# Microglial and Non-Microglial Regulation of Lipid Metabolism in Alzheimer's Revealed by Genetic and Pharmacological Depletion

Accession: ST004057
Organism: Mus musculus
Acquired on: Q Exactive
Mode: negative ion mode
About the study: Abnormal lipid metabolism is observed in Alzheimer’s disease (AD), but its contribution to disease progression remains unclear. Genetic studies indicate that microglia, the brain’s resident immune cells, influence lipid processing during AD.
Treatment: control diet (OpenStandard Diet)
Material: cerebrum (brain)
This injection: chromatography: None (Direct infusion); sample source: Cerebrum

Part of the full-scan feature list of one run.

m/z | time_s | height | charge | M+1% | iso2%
821.563 | 213 | 1.4e4 | - | - | -
723.476 | 213 | 1.4e4 | - | - | -
893.441 | 213 | 1.3e4 | - | - | -
840.952 | 213 | 1.3e4 | - | - | -
907.531 | 213 | 1.2e4 | - | - | -
797.545 | 216 | 3.8e4 | - | - | -
574.378 | 216 | 1.9e4 | - | - | -
839.504 | 216 | 1.6e4 | - | - | -
598.494 | 216 | 1.4e4 | - | - | -
826.548 | 216 | 1.4e4 | - | - | -
580.279 | 217 | 2.1e4 | - | - | -
836.616 | 217 | 1.9e4 | - | - | -
604.253 | 217 | 1.8e4 | - | - | -
781.531 | 217 | 1.6e4 | - | - | -
849.638 | 217 | 1.4e4 | - | - | -
734.488 | 217 | 1.4e4 | - | - | -
657.520 | 217 | 1.3e4 | - | - | -
902.545 | 217 | 1.6e4 | - | - | -
575.945 | 218 | 1.7e4 | - | - | -
741.428 | 220 | 1.7e4 | - | - | -
804.536 | 220 | 1.4e4 | - | - | -
702.469 | 221 | 2.1e4 | - | - | -
809.934 | 221 | 1.4e4 | - | - | -
784.985 | 221 | 1.4e4 | - | - | -
841.531 | 221 | 3.9e4 | - | - | -
749.530 | 221 | 2.8e4 | - | - | -
741.376 | 221 | 2.6e4 | - | - | -
618.964 | 221 | 1.8e4 | - | - | -
866.544 | 221 | 1.5e4 | - | - | -
660.446 | 221 | 1.4e4 | - | - | -
736.949 | 221 | 1.3e4 | - | - | -
818.580 | 221 | 1.3e4 | - | - | -
782.490 | 221 | 1.3e4 | - | - | -
824.572 | 222 | 2.2e4 | - | - | -
603.270 | 222 | 1.7e4 | - | - | -
568.967 | 222 | 1.6e4 | - | - | -
846.637 | 222 | 1.4e4 | - | - | -
695.359 | 222 | 1.2e4 | - | - | -
991.913 | 222 | 1.3e4 | - | - | -
834.560 | 223 | 1.6e4 | - | - | -
770.503 | 224 | 1.7e4 | - | - | -
713.993 | 225 | 1.5e4 | - | - | -
572.306 | 225 | 3.0e5 | 1 | 30 | -
602.317 | 225 | 6.1e4 | - | - | -
718.464 | 225 | 5.2e4 | 1 | 42 | -
628.369 | 225 | 4.5e4 | - | - | -
600.255 | 225 | 2.8e4 | - | - | -
975.917 | 225 | 1.9e4 | - | - | -
658.380 | 225 | 1.8e4 | - | - | -
857.466 | 225 | 1.6e4 | - | - | -
723.476 | 225 | 1.4e4 | - | - | -
560.452 | 225 | 1.4e4 | - | - | -
632.328 | 225 | 1.2e4 | - | - | -
740.425 | 228 | 4.2e4 | - | - | -
725.433 | 228 | 2.1e4 | - | - | -
575.945 | 228 | 1.9e4 | - | - | -
726.425 | 228 | 1.9e4 | - | - | -
862.977 | 228 | 1.4e4 | - | - | -
984.823 | 228 | 1.3e4 | - | - | -
798.533 | 229 | 1.4e4 | - | - | -
728.510 | 230 | 1.7e4 | - | - | -
840.528 | 230 | 6.9e4 | - | - | -
765.565 | 230 | 4.1e4 | 1 | 53 | -
721.518 | 230 | 4.1e4 | - | - | -
823.578 | 230 | 3.3e4 | - | - | -
866.544 | 230 | 1.8e4 | - | - | -
568.967 | 230 | 1.6e4 | - | - | -
610.449 | 230 | 1.6e4 | - | - | -
793.503 | 230 | 1.5e4 | - | - | -
846.656 | 230 | 1.5e4 | - | - | -
563.333 | 230 | 1.5e4 | - | - | -
893.618 | 230 | 1.4e4 | - | - | -
893.534 | 230 | 1.4e4 | - | - | -
715.373 | 230 | 1.3e4 | - | - | -
864.647 | 230 | 1.3e4 | - | - | -
794.544 | 231 | 3.5e5 | - | - | -
609.286 | 231 | 8.4e4 | - | - | -
844.640 | 231 | 7.8e4 | - | - | -
816.528 | 231 | 7.0e4 | - | - | -
834.619 | 231 | 6.3e4 | 1 | 63 | -
844.559 | 231 | 4.9e4 | - | - | -
770.525 | 231 | 4.9e4 | - | - | -
802.513 | 231 | 3.7e4 | - | - | -
727.544 | 231 | 2.7e4 | - | - | -
762.346 | 231 | 2.0e4 | - | - | -
659.535 | 231 | 1.8e4 | - | - | -
828.510 | 231 | 1.4e4 | - | - | -
574.378 | 231 | 1.3e4 | - | - | -
744.379 | 231 | 1.3e4 | - | - | -
820.560 | 231 | 3.1e4 | - | - | -
682.474 | 231 | 2.5e4 | - | - | -
818.526 | 231 | 2.4e4 | - | - | -
622.357 | 231 | 1.9e4 | - | - | -
658.443 | 231 | 1.7e4 | - | - | -
734.488 | 231 | 1.4e4 | - | - | -
964.864 | 231 | 1.3e4 | - | - | -
893.441 | 231 | 1.3e4 | - | - | -
647.429 | 231 | 1.3e4 | - | - | -
742.955 | 231 | 1.3e4 | - | - | -
848.634 | 232 | 3.1e4 | - | - | -
788.521 | 232 | 2.7e4 | - | - | -
723.515 | 232 | 2.1e4 | - | - | -
640.290 | 232 | 1.9e4 | - | - | -
558.330 | 232 | 1.5e4 | - | - | -
880.607 | 232 | 1.3e4 | - | - | -
725.450 | 232 | 1.2e4 | - | - | -
618.964 | 233 | 1.5e4 | - | - | -
729.560 | 233 | 1.3e4 | - | - | -
804.536 | 235 | 1.3e4 | - | - | -
723.977 | 235 | 1.9e4 | - | - | -
778.573 | 237 | 3.1e4 | - | - | -
780.528 | 237 | 2.9e4 | - | - | -
877.624 | 237 | 1.7e4 | - | - | -
806.589 | 237 | 1.6e4 | - | - | -
913.578 | 237 | 1.6e4 | - | - | -
758.932 | 238 | 1.7e4 | - | - | -
797.545 | 238 | 3.9e4 | - | - | -
577.439 | 238 | 1.3e4 | - | - | -
713.993 | 238 | 1.3e4 | - | - | -
723.475 | 238 | 1.3e4 | - | - | -
